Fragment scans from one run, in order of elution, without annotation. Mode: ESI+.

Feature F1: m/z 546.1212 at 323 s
# m/z (Th)	intensity
209.132	6
236.090	6
319.241	7
331.070	8
337.254	15
490.296	10
492.083	36
493.088	14
510.094	100
511.097	33
512.100	7
528.104	61
529.105	19
546.115	24

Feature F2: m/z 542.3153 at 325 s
# m/z (Th)	intensity
159.117	13
162.114	12
331.067	11
335.237	24
336.238	10
337.258	11
353.248	17
464.087	13
490.301	20
492.082	49
510.092	100
511.099	13
528.104	95
529.109	17

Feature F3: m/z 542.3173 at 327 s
# m/z (Th)	intensity
236.091	9
245.160	9
319.244	8
331.066	8
335.235	16
337.249	15
456.083	8
464.092	10
488.286	9
492.084	33
510.093	100
511.104	18
528.104	52
529.109	10

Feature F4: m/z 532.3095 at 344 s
# m/z (Th)	intensity
136.041	5
175.149	4
322.254	4
340.272	7
493.311	11
514.299	9
516.293	5
532.302	100

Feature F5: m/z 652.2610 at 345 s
# m/z (Th)	intensity
142.938	19
532.302	100
533.306	37
534.309	3
536.277	2
554.285	21
555.289	8
556.292	2
572.297	25
573.294	8
574.293	3
652.252	12

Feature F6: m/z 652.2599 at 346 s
# m/z (Th)	intensity
142.940	11
147.120	3
530.262	4
532.301	100
533.308	40
534.316	14
554.286	18
555.287	10
572.298	25
573.298	7
584.349	3
602.306	3
650.233	5
652.251	9

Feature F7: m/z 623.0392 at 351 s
# m/z (Th)	intensity
331.951	6
353.963	5
393.970	18
413.976	15
415.976	8
455.989	12
457.984	8
475.995	17
477.993	30
479.002	5
540.006	100
541.011	9
558.017	34
623.032	100

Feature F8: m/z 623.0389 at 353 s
# m/z (Th)	intensity
331.953	7
351.961	5
353.955	6
393.970	13
413.977	10
415.973	16
455.989	19
475.997	16
477.988	30
540.006	100
541.009	13
558.014	33
559.023	5
623.033	94

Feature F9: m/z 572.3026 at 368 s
# m/z (Th)	intensity
97.107	6
438.200	5
528.316	10
529.318	14
570.269	5
572.294	100

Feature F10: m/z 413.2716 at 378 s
# m/z (Th)	intensity
81.068	6
109.101	6
119.085	10
133.102	8
135.116	5
145.098	5
207.149	5
227.184	8
235.173	5
254.207	6
355.258	11
356.265	10
357.278	6
413.266	100

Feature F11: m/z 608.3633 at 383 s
# m/z (Th)	intensity
209.077	76
237.106	58
493.202	57
572.334	61
590.338	100

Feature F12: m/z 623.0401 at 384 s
# m/z (Th)	intensity
291.939	6
331.953	6
351.961	8
353.954	7
393.969	11
413.970	7
415.970	7
455.984	14
475.996	14
477.989	33
540.005	90
541.004	8
558.016	26
623.032	100

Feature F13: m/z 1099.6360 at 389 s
# m/z (Th)	intensity
535.303	2
550.309	2
572.296	100
573.299	29
574.302	3
1095.614	3
1099.624	14

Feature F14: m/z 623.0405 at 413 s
# m/z (Th)	intensity
331.958	9
351.958	9
353.952	6
393.969	12
413.974	11
415.974	13
455.987	15
457.983	6
475.990	18
477.991	37
540.006	93
541.004	13
558.016	29
623.032	100

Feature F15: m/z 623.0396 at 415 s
# m/z (Th)	intensity
331.955	7
333.950	7
351.958	8
353.952	6
393.969	12
413.976	8
415.972	15
455.984	14
475.994	18
477.988	24
540.006	86
541.007	12
558.019	23
623.032	100

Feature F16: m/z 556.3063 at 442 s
# m/z (Th)	intensity
147.115	4
197.074	4
309.130	4
309.163	3
311.147	4
457.361	3
512.309	14
513.317	4
556.299	100

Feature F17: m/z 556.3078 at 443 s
# m/z (Th)	intensity
195.095	3
209.077	3
216.927	3
237.107	6
267.153	3
512.315	11
513.315	4
530.324	4
554.299	5
556.301	100

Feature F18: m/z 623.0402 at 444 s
# m/z (Th)	intensity
289.945	6
331.953	8
351.956	6
393.970	19
413.974	14
415.974	11
455.987	16
475.995	15
477.988	33
478.989	6
540.006	78
541.008	10
558.020	26
623.032	100

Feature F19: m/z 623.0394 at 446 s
# m/z (Th)	intensity
289.944	6
331.949	11
353.958	5
393.970	13
413.977	7
415.975	10
455.990	17
475.992	21
477.991	29
540.007	84
541.009	13
558.016	32
559.017	6
623.030	100

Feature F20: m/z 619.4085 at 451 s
# m/z (Th)	intensity
323.257	10
331.955	8
345.240	7
393.969	18
413.982	7
415.971	15
455.990	16
475.995	13
477.989	25
540.006	100
541.009	13
558.017	37
559.020	7
619.403	39

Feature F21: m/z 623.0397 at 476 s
# m/z (Th)	intensity
289.943	6
331.950	7
351.958	7
393.970	19
413.977	9
415.973	15
455.985	14
457.984	6
475.992	18
477.989	34
540.007	100
541.009	14
558.014	32
623.031	97

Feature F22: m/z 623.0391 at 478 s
# m/z (Th)	intensity
331.949	6
393.969	21
395.969	6
413.975	14
415.972	14
455.986	15
457.978	6
475.994	18
477.986	39
540.005	95
541.005	16
558.018	30
559.025	6
623.031	100

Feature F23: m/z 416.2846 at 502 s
# m/z (Th)	intensity
81.071	12
95.085	35
108.042	33
109.099	13
119.085	13
121.101	16
136.038	100
152.034	69
154.050	17
204.063	11
218.081	13
232.095	12
246.112	12
413.326	12

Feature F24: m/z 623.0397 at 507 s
# m/z (Th)	intensity
291.937	6
331.953	6
351.959	10
393.972	15
413.980	10
415.972	10
455.987	15
457.986	8
475.991	16
477.987	34
540.006	88
541.010	9
558.019	24
623.033	100

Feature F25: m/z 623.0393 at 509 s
# m/z (Th)	intensity
290.925	7
351.960	10
393.970	16
395.968	7
413.976	21
415.973	14
455.986	18
475.993	18
477.988	36
540.007	100
541.005	11
558.016	40
559.014	6
623.031	81

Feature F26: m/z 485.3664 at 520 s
# m/z (Th)	intensity
97.063	70
179.066	100
253.102	67
297.135	71

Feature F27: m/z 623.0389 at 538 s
# m/z (Th)	intensity
123.040	6
351.960	7
393.974	16
413.975	11
415.971	6
455.985	14
475.993	14
477.992	38
478.988	6
540.006	95
541.008	9
558.012	28
559.017	7
623.032	100

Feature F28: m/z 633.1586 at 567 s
# m/z (Th)	intensity
90.975	77
123.039	83
205.125	63
209.082	70
226.958	89
237.106	98
279.084	68
631.471	100

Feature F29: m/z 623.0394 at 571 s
# m/z (Th)	intensity
123.039	6
289.941	6
331.956	8
353.954	8
393.971	18
413.981	10
415.972	15
455.985	18
475.995	13
477.987	32
540.005	92
541.009	12
558.017	29
623.030	100

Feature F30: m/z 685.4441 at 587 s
# m/z (Th)	intensity
123.040	13
152.043	6
165.052	9
195.096	5
216.922	9
226.950	7
237.108	13
293.138	7
307.148	7
309.165	7
352.803	6
385.175	6
683.590	7
685.438	100

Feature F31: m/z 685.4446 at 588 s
# m/z (Th)	intensity
123.040	9
158.965	8
181.084	13
193.082	8
197.078	9
226.952	11
239.093	8
276.875	5
295.149	6
325.157	8
352.800	7
425.217	6
683.317	6
685.438	100

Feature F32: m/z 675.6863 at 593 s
# m/z (Th)	intensity
109.099	5
111.116	7
128.106	4
135.116	7
200.952	10
254.247	4
268.262	5
303.306	9
321.314	36
336.924	5
338.342	100
339.343	32
340.345	6
673.519	4

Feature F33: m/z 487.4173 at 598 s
# m/z (Th)	intensity
80.950	8
123.040	16
179.063	6
184.890	10
197.076	7
209.077	18
217.084	6
239.091	5
253.144	6
319.219	6
431.276	8
485.363	12
485.395	12
487.411	100

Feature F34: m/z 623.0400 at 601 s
# m/z (Th)	intensity
123.041	12
216.923	11
226.949	17
237.112	9
290.936	10
393.966	9
413.983	11
415.965	9
455.990	20
475.997	16
477.996	18
540.006	100
558.021	32
623.034	99

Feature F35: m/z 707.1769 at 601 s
# m/z (Th)	intensity
123.041	10
197.075	6
200.947	10
226.951	9
238.114	5
295.154	6
298.961	6
307.193	5
351.174	7
367.179	10
369.183	7
391.229	6
517.404	5
707.167	100

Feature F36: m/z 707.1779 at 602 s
# m/z (Th)	intensity
121.060	5
123.042	6
153.054	6
165.050	7
200.954	13
226.951	12
251.128	6
253.104	5
349.192	5
351.186	4
365.186	4
425.245	5
705.529	5
707.168	100

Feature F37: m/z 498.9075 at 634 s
# m/z (Th)	intensity
90.976	30
123.041	19
124.050	9
153.051	10
158.963	75
195.096	9
197.077	12
211.092	9
221.115	9
226.950	100
237.108	23
294.937	9
497.237	16
497.267	14

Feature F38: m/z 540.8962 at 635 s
# m/z (Th)	intensity
123.042	11
137.057	10
181.085	8
197.077	9
200.950	100
226.950	10
235.134	6
251.129	6
253.103	10
295.148	7
303.079	7
336.929	22
353.157	8
539.277	37

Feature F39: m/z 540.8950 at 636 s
# m/z (Th)	intensity
123.041	8
137.058	7
179.104	6
181.081	7
193.080	10
200.952	100
209.078	14
236.138	6
237.111	13
253.099	8
295.154	14
307.155	7
336.928	37
539.276	15

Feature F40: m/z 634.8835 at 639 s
# m/z (Th)	intensity
90.975	7
158.965	12
195.101	9
226.950	100
227.121	7
294.939	14
298.967	9
362.853	7
362.926	28
365.150	9
365.202	6
631.545	6
633.316	8
633.372	9

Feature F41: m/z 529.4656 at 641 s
# m/z (Th)	intensity
90.977	58
123.041	43
158.964	100
179.063	28
200.951	65
209.077	19
226.952	31
269.068	15
281.134	15
307.151	23
333.208	14
395.168	14
527.339	18
527.441	32

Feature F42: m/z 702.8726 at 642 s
# m/z (Th)	intensity
137.058	9
158.967	16
179.104	10
181.084	8
200.951	17
209.082	11
226.951	100
242.852	9
335.156	8
362.924	9
430.915	9
672.388	10
699.558	10
700.625	11

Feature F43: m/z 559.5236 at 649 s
# m/z (Th)	intensity
80.949	20
90.976	51
123.039	32
137.054	19
139.058	18
152.043	19
158.963	100
200.955	22
209.114	18
216.921	69
226.955	60
267.117	20
557.426	24
557.488	77

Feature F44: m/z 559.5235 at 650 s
# m/z (Th)	intensity
90.975	11
123.042	10
137.055	6
158.964	17
162.999	6
181.080	6
209.077	8
216.921	17
226.950	25
237.110	6
253.104	5
409.221	5
557.492	8
559.516	100

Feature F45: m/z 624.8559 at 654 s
# m/z (Th)	intensity
80.947	3
123.040	3
158.963	4
200.953	7
216.923	6
226.949	8
237.112	3
295.153	4
413.975	3
477.989	3
540.004	13
558.013	3
622.029	100
623.035	14

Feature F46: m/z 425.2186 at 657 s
# m/z (Th)	intensity
82.945	33
83.060	29
90.977	100
121.063	34
123.041	93
137.056	40
158.964	44
179.068	46
181.083	38
195.099	34
226.952	32
235.132	35
237.109	80
295.151	56

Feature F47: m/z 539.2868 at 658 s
# m/z (Th)	intensity
90.976	13
123.040	15
132.987	12
137.054	11
158.964	12
193.082	11
197.079	11
200.951	100
226.952	13
237.109	18
251.125	10
282.277	52
283.282	15
537.263	13

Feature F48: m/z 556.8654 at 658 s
# m/z (Th)	intensity
83.060	25
90.977	50
123.042	45
137.058	35
158.961	66
177.087	23
181.085	30
193.080	20
195.100	21
200.953	29
216.922	90
226.949	100
237.111	25
553.880	19

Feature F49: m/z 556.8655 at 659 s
# m/z (Th)	intensity
80.948	46
83.060	29
90.976	62
123.042	40
132.986	24
158.964	86
195.101	23
216.922	100
226.952	67
237.109	35
291.156	31
295.111	23
295.150	22
309.165	24

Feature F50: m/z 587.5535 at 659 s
# m/z (Th)	intensity
80.948	9
90.976	7
123.040	14
181.083	9
200.952	11
211.100	8
216.925	14
221.115	8
226.953	21
248.883	8
251.125	7
529.425	9
585.477	13
587.549	100

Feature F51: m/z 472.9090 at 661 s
# m/z (Th)	intensity
64.977	11
123.041	7
191.066	9
197.074	5
200.952	100
209.076	11
273.104	6
336.922	7
341.159	6
345.164	6
471.209	16
471.323	8
471.364	6

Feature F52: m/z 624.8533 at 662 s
# m/z (Th)	intensity
90.975	7
123.042	4
158.964	6
209.083	3
216.922	11
218.918	4
226.951	18
253.103	4
477.991	5
540.008	10
540.997	4
558.012	5
622.028	100
623.030	20

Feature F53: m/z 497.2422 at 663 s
# m/z (Th)	intensity
90.976	79
123.043	13
158.964	100
181.081	11
193.082	18
223.092	14
226.951	51
227.956	8
237.106	8
251.126	8
253.108	8
277.141	10
293.136	8
323.146	9

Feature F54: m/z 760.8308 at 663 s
# m/z (Th)	intensity
158.965	6
200.953	11
216.923	31
217.922	6
218.919	10
226.950	100
336.926	7
352.897	21
354.887	6
362.920	9
420.884	10
488.870	6
757.382	7
757.667	8

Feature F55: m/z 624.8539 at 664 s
# m/z (Th)	intensity
90.976	3
123.041	3
137.056	3
158.963	3
200.952	5
216.924	9
226.951	13
455.979	3
475.999	3
477.991	3
540.006	13
558.007	5
622.029	100
623.032	26

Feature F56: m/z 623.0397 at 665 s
# m/z (Th)	intensity
80.947	6
123.042	7
158.965	12
200.952	19
211.094	11
216.920	23
226.950	73
352.899	22
420.883	13
540.006	7
619.398	7
621.270	9
621.337	9
623.030	100

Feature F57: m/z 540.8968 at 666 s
# m/z (Th)	intensity
64.978	11
90.976	13
123.041	23
137.057	14
193.084	9
200.952	100
218.921	9
237.111	9
253.107	14
256.261	9
283.280	10
295.148	19
307.151	10
539.276	14

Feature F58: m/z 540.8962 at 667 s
# m/z (Th)	intensity
64.977	14
123.044	10
132.986	7
181.083	6
200.952	100
209.074	8
211.092	6
216.919	9
237.110	7
256.273	6
267.121	15
282.276	9
283.114	7
311.297	8

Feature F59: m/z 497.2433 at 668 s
# m/z (Th)	intensity
90.976	72
123.041	37
137.054	11
158.964	100
179.066	14
193.084	15
195.060	9
221.112	8
223.092	13
226.950	60
237.108	14
311.144	7
318.796	11
495.255	12

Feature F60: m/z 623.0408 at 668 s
# m/z (Th)	intensity
90.977	32
123.043	11
158.965	23
193.088	13
216.922	41
218.919	15
226.950	29
311.148	13
415.978	11
475.997	20
477.993	26
540.008	54
558.019	23
623.032	100

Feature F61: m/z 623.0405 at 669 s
# m/z (Th)	intensity
90.976	19
123.042	25
158.961	34
200.953	17
216.921	49
226.951	67
237.109	23
393.969	17
475.995	16
477.991	48
540.004	100
541.005	20
558.020	20
623.033	86

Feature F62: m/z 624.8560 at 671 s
# m/z (Th)	intensity
90.976	4
123.041	4
158.963	5
200.952	6
216.921	7
226.951	16
237.108	2
251.129	3
352.898	2
476.000	3
477.989	3
540.006	11
622.027	100
623.031	27

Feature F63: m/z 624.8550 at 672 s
# m/z (Th)	intensity
90.975	5
123.040	2
216.922	7
226.950	9
237.111	3
295.118	2
393.967	3
455.991	2
477.997	3
540.008	12
558.019	5
622.028	100
623.031	17
623.309	2

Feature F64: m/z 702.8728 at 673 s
# m/z (Th)	intensity
103.010	7
121.062	7
137.055	7
226.952	100
269.132	6
294.938	19
297.125	7
309.133	6
362.925	44
430.912	36
699.592	7
699.652	7
700.382	6
700.614	8

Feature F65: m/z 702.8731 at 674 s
# m/z (Th)	intensity
90.975	14
158.963	14
193.081	5
223.093	5
226.952	100
227.956	7
228.958	5
336.931	5
362.924	26
430.905	6
544.467	5
671.400	5
699.569	6
699.636	5

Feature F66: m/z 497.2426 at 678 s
# m/z (Th)	intensity
90.976	100
123.039	15
158.964	97
159.967	8
179.067	9
181.085	15
193.083	8
195.099	12
221.076	7
226.950	50
249.104	12
253.136	7
318.790	10
407.198	7

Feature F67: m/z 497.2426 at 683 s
# m/z (Th)	intensity
83.059	7
90.976	100
123.042	18
158.963	93
181.085	16
193.081	8
209.080	6
219.094	7
226.951	31
235.127	11
251.121	9
309.167	8
318.788	11
495.262	9

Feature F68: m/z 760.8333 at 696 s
# m/z (Th)	intensity
137.056	10
158.964	17
200.953	17
216.924	31
218.920	14
226.952	100
294.938	10
352.896	25
362.937	12
420.884	16
422.882	12
430.910	10
488.873	9
499.263	8

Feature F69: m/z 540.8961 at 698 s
# m/z (Th)	intensity
64.977	23
123.041	14
158.962	9
181.083	11
200.951	100
209.076	10
223.091	7
226.947	11
235.125	8
237.106	9
253.104	7
293.130	14
311.148	9
311.292	12

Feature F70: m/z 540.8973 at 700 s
# m/z (Th)	intensity
123.038	6
181.081	9
193.084	6
195.099	7
200.952	100
226.952	14
237.110	6
251.123	6
253.140	6
279.159	7
295.151	10
336.928	26
404.915	9
539.281	20

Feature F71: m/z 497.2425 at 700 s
# m/z (Th)	intensity
83.059	12
90.976	86
123.041	28
137.058	12
158.964	100
179.069	9
181.080	15
195.100	9
197.079	11
223.095	11
226.951	68
237.110	14
251.093	12
318.795	9

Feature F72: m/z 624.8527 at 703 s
# m/z (Th)	intensity
123.042	4
137.056	3
158.965	6
200.950	7
216.921	8
218.917	5
226.951	18
373.968	4
476.000	4
477.991	7
540.005	15
558.014	5
622.028	100
623.030	22

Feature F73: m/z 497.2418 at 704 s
# m/z (Th)	intensity
90.977	82
121.061	8
123.041	14
137.054	7
158.964	100
179.064	9
221.082	8
223.092	10
226.950	55
235.134	11
237.111	9
251.127	10
253.104	7
495.253	16

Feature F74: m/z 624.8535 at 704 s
# m/z (Th)	intensity
90.975	4
123.042	4
158.961	8
216.921	8
226.949	18
237.108	4
325.164	4
352.896	3
455.985	4
477.990	4
540.003	17
558.014	5
622.027	100
623.032	21

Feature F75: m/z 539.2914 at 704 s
# m/z (Th)	intensity
64.979	9
90.975	9
123.040	14
158.962	14
163.072	8
179.067	11
191.071	8
200.951	100
209.076	12
211.091	8
226.950	11
237.109	8
295.155	8
537.254	8

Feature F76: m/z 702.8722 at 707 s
# m/z (Th)	intensity
90.975	9
158.962	19
200.952	11
226.951	100
243.020	4
267.123	6
294.937	10
362.924	16
430.912	7
437.192	3
643.556	3
671.401	3
699.586	5
701.326	4

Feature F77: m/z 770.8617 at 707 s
# m/z (Th)	intensity
90.975	8
132.985	5
158.963	21
178.092	4
181.083	6
205.080	4
226.951	100
237.105	6
271.127	4
294.939	7
351.179	4
362.926	27
430.914	21
767.734	7

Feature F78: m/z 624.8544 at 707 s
# m/z (Th)	intensity
90.975	3
158.963	4
216.922	7
218.918	3
226.950	12
235.132	2
237.105	3
295.155	2
323.143	3
415.969	3
477.991	2
540.009	8
622.027	100
623.034	16

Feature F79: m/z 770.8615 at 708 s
# m/z (Th)	intensity
158.962	15
195.100	6
200.951	10
216.922	5
226.951	100
231.021	5
235.128	5
242.940	5
294.937	10
311.159	5
362.924	30
425.214	5
430.915	20
437.212	6

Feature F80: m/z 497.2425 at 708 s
# m/z (Th)	intensity
90.976	58
123.042	10
158.963	100
179.070	8
181.084	12
193.082	6
226.952	61
237.106	15
251.086	6
251.128	8
263.123	7
265.102	5
295.149	10
325.164	8

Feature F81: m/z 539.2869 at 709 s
# m/z (Th)	intensity
90.976	10
123.040	13
132.986	9
181.085	11
184.986	8
193.087	8
200.952	100
237.108	12
251.127	9
256.262	9
277.140	10
279.118	9
295.151	10
537.255	19

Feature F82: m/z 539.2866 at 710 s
# m/z (Th)	intensity
64.979	13
123.041	18
158.964	9
179.069	14
181.083	19
197.082	8
200.952	100
235.128	10
237.110	18
253.139	8
277.142	10
293.140	14
311.294	14
537.272	10

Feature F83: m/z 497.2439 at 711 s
# m/z (Th)	intensity
83.059	6
90.976	91
123.040	11
158.963	100
179.066	8
181.083	8
193.082	9
209.076	7
223.099	6
226.951	62
235.130	7
236.128	7
237.109	13
251.123	7

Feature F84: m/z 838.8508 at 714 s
# m/z (Th)	intensity
90.978	14
123.041	10
158.961	7
200.952	8
226.950	100
293.140	6
294.940	19
336.923	8
362.927	62
381.196	8
430.914	78
498.909	16
566.898	8
634.867	6

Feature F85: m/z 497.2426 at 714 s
# m/z (Th)	intensity
83.059	7
90.976	84
123.040	22
132.987	7
137.057	11
158.963	100
181.079	5
197.079	5
209.079	8
226.951	36
237.111	14
251.122	6
323.139	5
495.255	13

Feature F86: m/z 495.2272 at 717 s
# m/z (Th)	intensity
90.977	54
123.041	19
124.048	7
137.059	10
158.963	100
163.075	8
193.084	8
197.079	11
223.093	8
226.951	25
235.128	8
253.104	7
318.792	15
493.243	10

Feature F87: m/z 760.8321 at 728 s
# m/z (Th)	intensity
123.041	9
158.963	19
200.953	16
216.923	26
218.919	9
226.952	100
293.135	7
294.938	11
336.930	7
352.897	26
354.892	7
362.926	27
420.879	14
757.643	6

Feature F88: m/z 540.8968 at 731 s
# m/z (Th)	intensity
90.974	8
123.041	21
137.056	13
177.088	12
181.084	13
195.101	9
200.952	100
205.045	13
226.949	19
237.112	12
256.263	13
293.136	9
336.927	12
539.281	9

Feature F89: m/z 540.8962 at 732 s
# m/z (Th)	intensity
64.978	5
90.976	6
123.042	12
158.964	13
200.952	100
223.091	5
226.951	16
237.112	9
251.120	7
256.266	9
295.149	9
311.288	9
336.931	6
539.287	6

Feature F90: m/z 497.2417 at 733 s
# m/z (Th)	intensity
90.976	83
123.041	33
124.046	7
137.055	7
158.964	100
163.069	7
179.068	11
179.102	10
181.086	7
226.952	55
253.104	9
267.122	7
291.156	6
495.253	7

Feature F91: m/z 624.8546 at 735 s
# m/z (Th)	intensity
90.975	4
123.040	6
158.963	9
200.954	5
216.922	8
218.920	4
226.951	19
393.975	3
477.989	3
540.001	12
541.004	4
558.019	5
622.028	100
623.032	14

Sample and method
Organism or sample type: Homo sapiens
Mass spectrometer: maXis
Study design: Stool and serum metabolomes of patients with inflammatory bowel disease (Crohn's disease, ulcerative colitis) and healthy controls were profiled by untargeted LC-MS/MS. The design compares disease groups and sample types to find molecular signatures of Crohn's disease location and severity.
Material: feces
Clinical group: inflammatory bowel disease
Study: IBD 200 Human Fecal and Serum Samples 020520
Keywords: human, fecal, IBD
